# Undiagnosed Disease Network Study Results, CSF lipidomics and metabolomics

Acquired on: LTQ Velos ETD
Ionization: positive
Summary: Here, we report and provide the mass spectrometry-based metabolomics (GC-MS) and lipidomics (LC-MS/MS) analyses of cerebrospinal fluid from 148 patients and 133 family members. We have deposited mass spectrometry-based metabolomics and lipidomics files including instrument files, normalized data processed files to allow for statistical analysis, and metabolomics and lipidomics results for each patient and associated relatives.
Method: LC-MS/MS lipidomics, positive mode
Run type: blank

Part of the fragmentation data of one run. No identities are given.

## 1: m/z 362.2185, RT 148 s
99.0639 14; 101.0794 8; 113.1445 12; 123.1520 7; 141.1678 6; 157.2028 13; 302.2301 7; 327.1671 25; 344.1734 32; 345.1284 100

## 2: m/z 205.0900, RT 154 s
147.0034 27; 147.0414 5; 159.1176 9; 163.1122 15; 164.9210 100; 177.0918 9; 177.1281 8; 187.0344 7; 187.0765 7; 187.1122 5

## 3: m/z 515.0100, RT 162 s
104.9925 33; 186.9961 100; 268.9996 49

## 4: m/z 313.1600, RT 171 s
123.0611 20; 181.1937 47; 183.0712 33; 195.1437 33; 225.0501 21; 239.2650 26; 253.1682 22; 255.1252 44; 267.2434 22; 295.1486 100

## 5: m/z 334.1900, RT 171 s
97.0647 73; 99.0440 77; 101.0599 41; 113.0597 40; 115.0752 51; 128.9539 100; 131.0705 54; 139.0759 26; 169.0863 35; 318.9038 45

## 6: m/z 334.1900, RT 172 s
97.1099 37; 101.0453 34; 113.0505 28; 115.1561 34; 149.0678 18; 157.0757 18; 169.1314 30; 171.0804 31; 316.2290 27; 317.1929 100

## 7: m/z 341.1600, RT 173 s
123.0421 3; 128.9538 18; 181.0842 8; 183.0632 7; 193.0837 2; 209.0791 17; 211.0943 3; 234.9187 7; 253.1424 3; 341.1591 100

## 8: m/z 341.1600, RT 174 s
137.0146 17; 181.0135 15; 183.0081 17; 209.0793 38; 211.0257 17; 253.2526 35; 281.1707 24; 295.2740 15; 305.2491 22; 323.1232 100

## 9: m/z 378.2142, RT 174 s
97.0649 67; 99.0445 97; 101.0588 36; 128.9540 87; 143.1673 40; 156.0814 88; 163.1260 35; 167.0344 100; 253.8978 35; 360.2596 43

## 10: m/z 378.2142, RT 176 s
97.0525 25; 99.1244 28; 113.0809 26; 115.0773 17; 122.9753 21; 156.0544 48; 320.2573 18; 343.1174 36; 360.2389 100; 361.1842 82

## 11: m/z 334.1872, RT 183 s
97.0553 31; 99.0275 18; 109.1170 19; 113.0453 26; 115.0300 20; 169.0962 22; 171.1602 32; 299.0377 29; 316.1956 33; 317.1881 100

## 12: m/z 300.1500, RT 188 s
225.0478 6; 237.1764 4; 240.3014 4; 254.2730 10; 255.2652 10; 258.1448 4; 264.2238 5; 265.3091 9; 282.2020 49; 283.1068 100

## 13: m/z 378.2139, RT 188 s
95.1221 39; 97.0648 100; 99.0445 93; 101.0600 46; 108.9523 37; 125.0597 41; 172.1150 36; 208.1777 42; 360.1854 42; 360.2799 39

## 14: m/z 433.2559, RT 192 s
289.0386 22; 320.9683 45; 322.9439 22; 345.1805 14; 373.1095 32; 375.3008 26; 387.3383 15; 389.0661 19; 415.3429 100; 416.2822 90

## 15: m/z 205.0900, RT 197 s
95.0772 7; 111.0969 6; 146.9882 4; 149.1407 71; 159.2002 7; 162.0460 5; 163.1365 38; 163.8355 8; 177.1166 72; 187.0069 100

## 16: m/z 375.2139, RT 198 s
287.0448 16; 315.1002 44; 317.0640 16; 318.2062 21; 319.2317 42; 330.9765 43; 333.2595 31; 347.2896 20; 357.1903 100; 358.1735 68

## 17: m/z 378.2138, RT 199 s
97.0648 100; 99.0441 96; 101.0594 43; 113.0605 61; 115.0758 64; 141.0913 63; 142.0993 48; 198.1726 36; 260.0584 46; 307.9783 38

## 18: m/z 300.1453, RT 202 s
137.1612 4; 168.1539 6; 239.0909 3; 240.1729 5; 254.1762 7; 264.1850 3; 265.1878 6; 272.1166 3; 282.2086 37; 283.1784 100

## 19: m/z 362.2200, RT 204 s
99.0648 13; 101.0747 9; 157.1867 10; 285.1641 9; 298.9809 10; 302.2390 13; 303.1532 9; 327.1426 15; 344.3164 26; 345.1657 100

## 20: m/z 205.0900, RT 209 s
107.1077 8; 123.1581 10; 135.1518 21; 147.0793 31; 149.0375 47; 159.1577 18; 161.1408 16; 163.1628 19; 177.0965 39; 187.1031 100

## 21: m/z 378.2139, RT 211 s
97.0650 79; 97.9854 33; 99.0438 100; 133.0853 37; 141.0918 45; 148.1290 36; 155.8172 33; 298.8871 36; 302.7354 34; 303.7251 34

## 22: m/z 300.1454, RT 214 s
125.0581 3; 237.2038 3; 240.2106 5; 241.1766 8; 254.2489 6; 264.2066 5; 265.2006 5; 281.1996 3; 282.0983 43; 283.2265 100

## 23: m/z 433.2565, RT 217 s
275.2008 16; 289.1345 16; 320.9559 29; 322.9946 26; 345.0412 23; 373.1602 37; 375.2625 23; 389.2105 16; 415.1294 100; 416.2399 97

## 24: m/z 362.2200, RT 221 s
97.0412 13; 99.0829 14; 111.0184 7; 113.1239 9; 123.1075 9; 157.0975 9; 302.0771 9; 327.1672 24; 344.3063 28; 345.1716 100

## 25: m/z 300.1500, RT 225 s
123.1388 3; 169.2007 3; 212.0552 4; 240.0988 8; 242.0061 4; 254.1781 9; 264.2373 4; 277.0098 7; 282.1791 41; 283.1673 100

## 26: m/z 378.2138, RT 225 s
97.0650 100; 99.0440 82; 101.0599 52; 115.0752 72; 135.9002 49; 141.9205 44; 153.0904 49; 176.1814 49; 196.0440 45; 360.1193 81

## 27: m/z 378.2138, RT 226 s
97.1350 23; 99.0653 33; 101.0420 27; 111.1019 30; 115.1383 31; 157.1213 25; 318.0103 33; 343.3155 28; 360.1999 88; 361.0953 100

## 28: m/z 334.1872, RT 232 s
97.0704 43; 109.0748 25; 111.0774 20; 113.0775 22; 115.0365 32; 169.1632 32; 171.1291 46; 299.1585 31; 316.2149 33; 317.1638 100

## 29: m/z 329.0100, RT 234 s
98.9843 100; 137.0579 2; 174.9929 27; 176.9899 14; 183.0637 3; 197.0793 2; 252.9979 4; 255.1208 5

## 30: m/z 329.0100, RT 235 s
174.9742 10; 176.9909 7; 183.0863 3; 197.1398 5; 251.0008 48; 252.9884 100; 255.0723 9; 269.2311 5; 283.2304 6; 311.1292 15

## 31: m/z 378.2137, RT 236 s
97.0650 85; 99.0442 100; 101.0602 51; 115.0754 70; 123.0809 55

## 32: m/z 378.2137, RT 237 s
97.0726 15; 99.1352 21; 113.0989 23; 115.1480 15; 157.0248 19; 315.2312 13; 318.1827 28; 343.1701 24; 360.3225 100; 361.1368 86

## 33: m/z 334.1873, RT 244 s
97.1338 39; 99.1270 21; 101.0853 30; 109.0792 23; 112.9885 29; 115.1257 23; 167.0857 22; 171.1031 39; 316.2628 35; 317.1161 100

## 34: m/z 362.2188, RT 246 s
97.1050 8; 99.1055 12; 111.1075 6; 113.0837 11; 123.0770 8; 191.1873 29; 232.1558 7; 327.1103 16; 344.3260 25; 345.1655 100

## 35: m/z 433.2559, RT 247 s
313.2331 16; 320.9580 29; 323.0746 37; 345.1245 22; 373.0880 37; 375.1731 26; 387.3685 15; 397.6945 15; 415.2512 95; 416.3378 100

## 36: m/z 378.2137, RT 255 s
97.0650 59; 99.0440 100; 101.0244 43; 101.0599 64; 113.0608 56; 115.0758 79; 123.0811 63; 248.1057 39; 360.1247 40; 360.2167 40

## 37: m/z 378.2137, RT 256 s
97.0821 27; 113.0583 23; 115.1559 18; 123.0806 20; 141.1593 22; 290.2280 24; 318.1787 21; 320.1795 16; 360.1917 100; 361.2123 62

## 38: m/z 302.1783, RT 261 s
138.1288 2; 157.0303 4; 158.0786 100; 227.1779 3; 267.1670 3; 284.1795 4; 285.1702 21; 302.1784 89

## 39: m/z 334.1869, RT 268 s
97.0367 48; 101.0230 50; 113.0686 34; 115.0909 37; 149.0556 34; 169.1069 24; 171.1107 51; 299.2048 40; 316.1621 42; 317.1557 100

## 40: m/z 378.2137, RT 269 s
95.0853 44; 97.0649 68; 99.0443 100; 101.0596 80; 113.0607 71; 115.0757 95; 123.0807 67; 141.0910 77; 142.0993 61; 254.9458 43

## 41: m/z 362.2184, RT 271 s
97.1098 12; 99.1237 16; 100.9601 6; 113.0899 12; 156.9366 12; 181.1449 7; 319.1558 7; 327.2456 16; 344.0678 23; 345.1425 100

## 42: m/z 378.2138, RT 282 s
97.0847 27; 99.0319 31; 113.0540 31; 115.0565 22; 141.1443 14; 157.0811 16; 248.0267 15; 343.2461 25; 360.2007 100; 361.1401 55

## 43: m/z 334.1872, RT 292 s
97.1124 40; 101.0782 41; 113.1059 24; 115.1420 37; 123.0603 20; 149.1429 24; 169.1656 23; 171.1039 44; 316.2558 34; 317.1579 100

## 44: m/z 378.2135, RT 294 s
97.0820 21; 99.0967 21; 113.0839 15; 157.1862 15; 248.2152 24; 315.1370 13; 318.2109 26; 360.3895 44; 361.2126 63; 378.2179 100

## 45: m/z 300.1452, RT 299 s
211.0930 6; 237.1291 4; 240.2239 5; 241.0213 8; 242.0128 5; 243.0689 4; 254.2272 7; 265.3343 5; 282.1463 44; 283.1966 100

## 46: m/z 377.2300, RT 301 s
289.2859 11; 305.0439 7; 317.0509 35; 319.2086 22; 331.2096 8; 333.3619 13; 341.3434 9; 342.3091 10; 359.2239 100; 360.3123 18

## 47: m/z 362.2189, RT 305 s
99.0847 15; 101.1151 12; 113.0163 13; 275.1967 7; 299.1530 7; 302.1294 8; 303.0799 9; 327.2439 19; 344.2350 20; 345.1627 100

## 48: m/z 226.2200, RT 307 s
100.1214 92; 123.1117 10; 141.1657 34; 166.0993 36; 167.1605 89; 169.2038 15; 185.1303 10; 198.2463 14; 208.1858 100; 209.1874 22

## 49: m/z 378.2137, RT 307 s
97.0647 68; 99.0439 100; 101.0597 50; 111.0804 43; 113.0589 53; 115.0759 68; 196.0596 38; 262.0479 39; 360.2251 45; 360.2765 30

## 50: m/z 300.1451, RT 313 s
212.1519 4; 225.2510 4; 240.0117 19; 241.0856 7; 254.2992 7; 255.1912 8; 257.1284 6; 264.0400 4; 282.2194 56; 283.1941 100

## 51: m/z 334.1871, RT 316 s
97.1245 31; 101.0600 41; 109.1155 24; 113.0200 43; 115.0875 25; 149.1290 25; 169.1445 29; 171.0208 38; 316.1899 37; 317.1550 100

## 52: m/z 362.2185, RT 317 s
97.1026 13; 99.0119 12; 113.0449 11; 157.0702 10; 232.1662 6; 302.2666 9; 303.2033 9; 327.1003 16; 344.2957 29; 345.1853 100

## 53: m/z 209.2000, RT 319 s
113.0712 8; 123.1086 8; 139.1355 15; 149.0640 29; 151.1561 13; 153.1074 8; 163.1683 11; 167.0916 30; 181.1251 6; 191.1006 100

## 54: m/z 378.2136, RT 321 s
97.0648 100; 99.0440 64; 101.0604 44; 113.0601 87; 115.0752 64; 123.0807 56; 211.1104 36; 262.0467 46; 352.1138 35; 360.2242 39

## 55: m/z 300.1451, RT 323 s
200.1233 1; 207.1129 1; 208.1422 1; 223.1689 1; 240.1999 1; 241.1508 1; 254.2254 2; 282.2417 8; 283.1565 21; 300.1470 100

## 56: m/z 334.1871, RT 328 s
97.0214 32; 99.1012 20; 101.1127 32; 113.1146 28; 115.0731 32; 149.0241 25; 169.0856 23; 171.0497 35; 316.2108 34; 317.1265 100

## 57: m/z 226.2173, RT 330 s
72.0040 9; 100.1148 100; 124.1631 7; 152.1623 5; 166.0701 54; 167.2139 85; 184.1968 11; 194.1451 5; 208.2009 99; 209.1500 19

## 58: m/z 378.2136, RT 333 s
97.0649 78; 99.0440 100; 109.1001 39; 111.0807 45; 113.0602 40; 115.0753 61; 123.0811 65; 141.0914 39; 262.0499 48; 360.1094 42

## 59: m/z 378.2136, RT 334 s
99.1228 37; 111.1222 24; 115.1019 43; 123.1162 35; 157.0904 22; 248.1211 30; 318.0949 25; 337.0637 24; 360.1959 100; 361.1776 77

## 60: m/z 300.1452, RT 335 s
211.0956 5; 212.1433 4; 240.1400 8; 241.0778 9; 242.0369 8; 254.0135 7; 265.2247 6; 269.1761 5; 282.1368 32; 283.1864 100
